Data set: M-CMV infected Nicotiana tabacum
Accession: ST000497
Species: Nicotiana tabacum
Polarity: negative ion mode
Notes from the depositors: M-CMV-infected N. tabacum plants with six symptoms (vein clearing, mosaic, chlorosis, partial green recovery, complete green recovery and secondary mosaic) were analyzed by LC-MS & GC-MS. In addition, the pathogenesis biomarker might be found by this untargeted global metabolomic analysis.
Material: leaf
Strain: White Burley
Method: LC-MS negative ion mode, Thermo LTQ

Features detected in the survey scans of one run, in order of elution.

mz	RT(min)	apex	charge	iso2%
675.2	4.31	6.0e2	-	-
281.3	4.32	4.5e3	-	-
443.3	4.32	6.7e2	-	-
376.5	4.32	5.7e2	-	-
510.3	4.32	5.6e2	-	-
313.1	4.33	1.1e3	-	-
568.9	4.33	1.0e3	1	-
662.4	4.33	8.5e2	-	-
559.4	4.33	6.9e2	-	-
717.1	4.33	6.8e2	1	-
665.1	4.33	5.6e2	-	-
643.4	4.34	1.7e3	1	-
96.3	4.34	1.2e3	-	-
517.4	4.34	1.1e3	-	-
461.4	4.34	6.8e2	-	-
383.0	4.34	2.2e3	1	-
449.2	4.34	1.4e3	-	-
373.3	4.34	1.3e3	-	-
267.0	4.34	9.7e2	-	-
338.3	4.34	6.4e2	-	-
305.0	4.34	6.0e2	-	-
513.3	4.34	5.7e2	-	-
273.1	4.35	1.6e3	-	-
577.3	4.35	1.1e3	1	-
357.3	4.35	9.6e2	-	-
470.8	4.35	9.5e2	-	-
483.2	4.35	6.8e2	-	-
345.1	4.35	6.5e2	-	-
585.3	4.35	5.4e2	-	-
440.8	4.35	5.3e2	-	-
687.4	4.36	3.2e3	1	-
445.3	4.36	1.0e3	-	-
545.3	4.36	6.2e2	-	-
675.5	4.36	5.4e2	-	-
446.3	4.36	5.2e2	-	-
835.4	4.37	3.4e3	1	16
349.4	4.37	2.8e3	-	-
716.2	4.37	1.3e3	-	-
714.5	4.37	1.3e3	-	-
373.0	4.37	1.2e3	-	-
278.6	4.37	6.1e2	-	-
266.5	4.37	5.3e2	-	-
371.2	4.38	3.5e3	1	-
144.2	4.38	1.8e3	-	-
761.4	4.38	1.3e3	1	-
264.6	4.38	1.1e3	-	-
817.5	4.38	5.8e2	-	-
561.3	4.38	5.7e2	-	-
601.5	4.38	5.6e2	-	-
407.2	4.38	5.4e2	-	-
579.4	4.39	1.8e3	1	-
412.4	4.39	1.0e3	-	-
609.2	4.39	7.5e2	-	-
607.2	4.39	7.3e2	-	-
563.4	4.39	6.7e2	-	-
685.4	4.39	5.8e2	-	-
763.5	4.39	5.6e2	-	-
497.1	4.39	5.4e2	-	-
366.3	4.39	1.6e3	-	-
703.4	4.39	1.5e3	-	-
917.5	4.39	1.3e3	-	-
682.5	4.39	1.3e3	1	-
845.7	4.39	1.1e3	-	-
86.2	4.39	9.9e2	-	-
522.5	4.39	7.9e2	-	-
391.0	4.39	7.5e2	-	-
809.4	4.39	6.3e2	-	-
705.5	4.39	6.1e2	-	-
640.6	4.39	6.0e2	-	-
426.4	4.39	6.0e2	-	-
975.0	4.39	5.7e2	-	-
721.2	4.39	5.5e2	-	-
365.2	4.40	3.2e3	-	-
367.2	4.40	2.5e3	1	-
392.2	4.40	1.2e3	-	-
731.0	4.40	9.2e2	-	-
565.2	4.40	8.5e2	-	-
473.4	4.40	7.7e2	-	-
444.4	4.40	7.5e2	-	-
739.3	4.40	6.9e2	-	-
452.5	4.40	6.7e2	-	-
747.5	4.40	6.6e2	-	-
566.7	4.40	5.7e2	-	-
671.6	4.41	1.7e3	1	-
409.3	4.41	1.5e3	-	-
669.4	4.41	1.2e3	1	-
315.1	4.41	1.1e3	-	-
361.2	4.41	9.2e2	-	-
540.8	4.41	7.0e2	-	-
690.8	4.41	6.4e2	-	-
383.2	4.41	5.9e2	-	-
705.1	4.41	5.9e2	-	-
192.2	4.41	5.6e2	-	-
401.2	4.42	3.9e3	-	-
847.4	4.42	3.3e3	1	23
435.3	4.42	1.6e3	1	-
425.3	4.42	1.4e3	-	-
869.4	4.42	1.3e3	1	28
841.4	4.42	1.1e3	-	-
885.3	4.42	6.9e2	-	-
886.6	4.42	6.1e2	-	-
472.4	4.42	6.0e2	-	-
548.5	4.42	5.3e2	-	-
863.3	4.43	9.3e2	1	-
891.4	4.43	6.2e2	-	-
641.4	4.43	5.9e2	-	-
708.2	4.43	5.7e2	-	-
969.1	4.43	5.4e2	-	-
645.3	4.43	4.4e3	1	13
715.1	4.43	4.1e3	1	-
390.2	4.43	2.4e3	-	-
465.4	4.43	1.5e3	-	-
828.5	4.43	1.3e3	1	29
237.1	4.43	1.2e3	-	-
391.3	4.43	1.1e3	-	-
591.2	4.43	8.7e2	-	-
411.2	4.43	8.2e2	-	-
454.4	4.43	7.6e2	-	-
960.9	4.43	5.9e2	-	-
346.4	4.43	5.5e2	-	-
789.3	4.43	5.3e2	-	-
569.1	4.44	3.6e3	1	-
317.4	4.44	1.6e3	-	-
737.4	4.44	1.2e3	-	-
363.2	4.44	1.2e3	-	-
301.2	4.44	1.0e3	-	-
474.4	4.44	6.9e2	-	-
696.6	4.44	5.8e2	-	-
648.4	4.44	5.6e2	-	-
627.0	4.44	5.6e2	-	-
362.3	4.45	2.7e3	-	-
437.2	4.45	1.4e3	1	-
568.4	4.45	1.3e3	-	-
305.4	4.45	1.2e3	-	-
375.2	4.45	1.0e3	-	-
389.1	4.45	1.0e3	-	-
618.6	4.45	9.7e2	-	-
688.6	4.45	8.2e2	-	-
378.5	4.45	6.9e2	-	-
617.2	4.45	5.5e2	-	-
531.3	4.46	1.9e3	1	-
377.3	4.46	9.9e2	-	-
518.5	4.46	5.5e2	-	-
395.1	4.47	3.2e3	1	-
475.5	4.47	9.2e2	-	-
477.3	4.47	6.7e2	-	-
747.7	4.47	6.1e2	-	-
416.4	4.47	6.0e2	-	-
298.3	4.47	5.7e2	-	-
725.4	4.47	1.2e3	-	-
493.3	4.47	1.1e3	-	-
415.3	4.47	7.8e2	-	-
447.2	4.47	7.7e2	-	-
590.5	4.47	6.1e2	-	-
671.3	4.47	5.8e2	-	-
663.3	4.47	5.7e2	-	-
484.8	4.47	5.5e2	-	-
307.1	4.48	2.2e3	1	-
313.4	4.48	1.6e3	-	-
287.2	4.48	1.3e3	-	-
228.3	4.48	1.0e3	-	-
275.2	4.48	7.9e2	-	-
886.5	4.48	7.7e2	1	-
494.3	4.48	7.6e2	-	-
573.4	4.48	7.3e2	-	-
230.0	4.48	5.9e2	-	-
348.4	4.48	5.8e2	-	-
701.3	4.48	5.7e2	-	-
738.3	4.48	5.6e2	-	-
404.2	4.49	7.2e2	-	-
497.4	4.49	7.0e2	-	-
176.2	4.49	6.6e2	-	-
294.2	4.49	5.7e2	-	-
286.4	4.49	5.3e2	-	-
498.4	4.49	5.2e2	-	-
314.7	4.50	1.1e3	-	-
421.3	4.50	9.0e2	-	-
478.4	4.50	8.3e2	-	-
500.5	4.50	7.8e2	-	-
801.3	4.50	6.8e2	-	-
469.4	4.50	6.6e2	-	-
667.5	4.50	6.6e2	-	-
571.3	4.50	5.9e2	-	-
304.6	4.50	5.9e2	-	-
668.5	4.50	5.7e2	-	-
327.2	4.51	3.4e3	-	-
465.2	4.51	2.2e3	-	-
264.5	4.51	1.2e3	-	-
713.2	4.51	6.7e2	-	-
469.0	4.51	6.1e2	-	-
381.1	4.51	5.5e2	-	-
533.3	4.51	5.3e2	-	-
409.2	4.52	1.5e3	-	-
252.2	4.52	8.2e2	-	-
292.2	4.52	7.2e2	-	-
711.3	4.52	6.9e2	-	-
547.0	4.52	6.8e2	-	-
723.2	4.52	6.6e2	-	-
726.4	4.52	6.0e2	-	-
386.6	4.52	5.8e2	-	-
